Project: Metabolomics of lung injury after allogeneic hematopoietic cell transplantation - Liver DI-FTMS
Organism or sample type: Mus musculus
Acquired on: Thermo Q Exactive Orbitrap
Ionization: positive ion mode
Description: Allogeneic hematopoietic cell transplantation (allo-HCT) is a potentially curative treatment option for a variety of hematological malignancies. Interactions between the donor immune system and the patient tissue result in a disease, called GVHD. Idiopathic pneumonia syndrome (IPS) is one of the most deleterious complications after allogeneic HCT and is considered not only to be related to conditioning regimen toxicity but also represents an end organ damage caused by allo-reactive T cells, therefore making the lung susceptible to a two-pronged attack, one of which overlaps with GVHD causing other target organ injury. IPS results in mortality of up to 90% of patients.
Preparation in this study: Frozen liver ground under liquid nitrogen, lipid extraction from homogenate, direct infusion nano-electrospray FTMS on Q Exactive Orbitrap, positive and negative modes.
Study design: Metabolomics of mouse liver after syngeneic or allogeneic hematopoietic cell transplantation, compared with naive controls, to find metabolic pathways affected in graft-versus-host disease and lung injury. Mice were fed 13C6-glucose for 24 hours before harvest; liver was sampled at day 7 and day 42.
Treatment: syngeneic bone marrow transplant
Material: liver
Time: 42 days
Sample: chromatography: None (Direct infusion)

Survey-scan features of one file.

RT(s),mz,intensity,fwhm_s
63,886.834,7.4e6,38
63,792.552,9.7e5,48
68,931.843,8.1e5,48
68,869.841,7.3e5,27
68,774.556,6.1e5,43
73,675.678,7.5e5,446
73,833.569,5.9e5,38
84,203.081,7.4e5,91
84,520.340,6.7e5,97
84,674.654,6.0e5,38
90,929.818,1.2e6,231
90,668.625,6.4e5,48
95,849.772,5.4e6,91
95,912.849,2.0e6,54
95,906.758,7.3e5,75
95,881.757,6.9e5,32
95,662.572,6.8e5,54
95,797.588,6.3e5,43
100,882.813,1.1e7,199
100,906.830,4.0e6,108
100,824.648,1.9e6,188
100,792.552,1.3e6,108
100,173.449,1.2e6,65
100,921.880,9.9e5,65
100,901.884,9.9e5,65
106,795.630,1.8e6,27
111,910.842,2.1e6,22
122,900.881,1.1e6,48
127,797.637,1.2e6,70
127,779.649,6.9e5,91
133,899.789,1.3e7,38
133,818.627,3.3e6,102
133,795.631,2.0e6,54
133,951.811,1.0e6,75
138,900.881,9.8e5,32
138,784.567,6.7e5,59
143,849.772,5.4e6,54
143,910.843,2.4e6,48
143,840.621,2.0e6,108
143,800.648,1.6e6,86
143,929.818,1.2e6,306
143,886.786,7.6e5,75
143,904.760,7.3e5,226
143,846.641,6.2e5,48
149,768.554,4.7e6,129
149,921.879,1.1e6,54
149,868.846,7.3e5,70
149,704.578,6.6e5,54
154,883.754,8.9e5,366
154,639.566,7.4e5,102
170,796.634,1.5e6,38
170,948.801,1.1e6,172
176,818.628,2.9e6,43
176,769.557,2.7e6,124
176,864.825,1.6e6,97
176,777.642,1.1e6,366
176,801.684,7.3e5,134
176,797.588,6.0e5,48
181,879.806,1.4e7,220
181,899.789,1.4e7,145
181,883.818,9.3e6,161
181,886.828,7.6e6,199
181,846.755,4.8e6,124
181,850.786,4.6e6,339
181,839.618,2.6e6,258
181,910.836,2.5e6,323
181,917.861,1.8e6,118
181,799.644,1.3e6,48
181,929.821,1.2e6,301
181,928.823,1.2e6,366
181,792.553,1.1e6,81
181,790.538,1.1e6,97
181,931.816,8.4e5,317
181,869.841,6.7e5,183
181,829.664,6.4e5,118
181,762.600,6.0e5,54
186,758.570,2.3e7,86
186,886.834,6.9e6,108
186,800.648,1.9e6,108
186,823.644,1.4e6,382
186,798.641,1.4e6,118
186,899.878,1.3e6,65
186,946.785,1.3e6,59
186,951.811,1.3e6,81
186,921.880,1.1e6,38
186,808.565,8.7e5,435
186,800.631,7.8e5,204
186,919.758,7.4e5,54
186,506.415,6.4e5,59
192,783.573,1.9e7,156
192,832.585,5.8e6,113
192,818.628,2.9e6,145
192,797.637,1.4e6,86
192,781.558,1.2e6,91
192,844.634,8.0e5,48
192,848.648,7.1e5,81
197,795.631,2.0e6,70
197,781.557,1.3e6,215
197,931.842,8.0e5,113
197,950.816,5.9e5,54
203,881.817,1.2e7,151
203,790.538,1.2e6,48
203,899.802,6.9e5,86
208,908.837,3.0e6,151
208,912.850,2.1e6,59
224,849.772,5.5e6,27
224,840.621,1.9e6,43
224,913.854,1.8e6,113
224,799.644,1.3e6,70
224,879.741,1.3e6,70
224,173.449,1.2e6,91
224,921.879,9.5e5,22
224,903.741,7.5e5,398
224,784.566,7.1e5,70
224,930.843,6.1e5,102
224,953.823,6.0e5,38
224,868.846,6.0e5,54
224,792.630,6.0e5,65
229,892.855,5.2e6,296
229,906.829,3.9e6,54
229,910.844,2.3e6,231
229,856.583,6.9e5,167
229,742.537,6.2e5,81
229,743.533,5.8e5,32
235,880.807,1.2e7,118
235,864.827,1.7e6,118
235,946.785,1.3e6,102
235,899.878,1.3e6,75
235,951.811,1.0e6,156
235,779.649,6.6e5,54
240,849.773,4.8e6,43
246,921.879,9.0e5,32
256,912.849,1.7e6,27
256,822.641,1.2e6,48
256,790.538,9.0e5,65
262,880.743,9.4e5,108
262,825.633,6.8e5,32
262,758.561,6.5e5,38
267,758.570,2.1e7,97
267,864.824,1.8e6,134
267,921.879,1.0e6,38
267,923.887,7.6e5,70
283,849.773,4.4e6,22
289,800.647,1.6e6,48
289,792.553,1.0e6,97
289,429.373,5.6e5,118
294,899.877,1.2e6,54
294,833.569,6.0e5,70
299,919.758,6.7e5,237
305,886.829,6.4e6,65
305,769.557,2.3e6,38
305,917.864,1.7e6,140
305,840.621,1.7e6,38
305,921.879,1.1e6,102
305,923.888,6.4e5,59
310,781.557,1.1e6,43
310,793.557,7.7e5,75
310,673.651,6.3e5,27
310,881.755,5.9e5,38
315,203.081,6.6e5,118
315,906.758,5.9e5,32
326,886.786,6.7e5,97
332,758.570,2.2e7,32
332,886.829,6.5e6,91
332,832.585,5.6e6,75
332,849.773,5.0e6,54
332,768.554,4.4e6,124
332,818.628,2.7e6,97
332,840.621,1.9e6,59
332,800.647,1.6e6,75
332,900.881,1.1e6,75
332,901.885,1.0e6,167
332,904.760,7.8e5,32
337,782.569,2.9e7,113
337,882.814,1.0e7,134
337,883.820,9.4e6,156
337,885.824,7.2e6,129
337,920.770,3.1e6,312
337,913.854,1.9e6,177
337,824.648,1.8e6,113
337,795.631,1.8e6,43
337,822.641,1.6e6,86
337,928.817,1.4e6,382
337,946.786,1.4e6,91
337,865.836,9.9e5,306
337,844.634,7.5e5,204
337,772.585,7.1e5,215
342,833.569,6.4e5,81
353,795.631,1.9e6,38
353,917.867,1.6e6,97
353,798.641,1.5e6,129
353,921.880,1.1e6,97
353,790.538,8.7e5,75
358,849.772,5.4e6,22
358,931.842,1.0e6,108
358,806.559,1.0e6,328
358,880.743,8.2e5,48
358,868.846,6.3e5,38
358,818.636,6.2e5,48
364,911.847,2.5e6,253
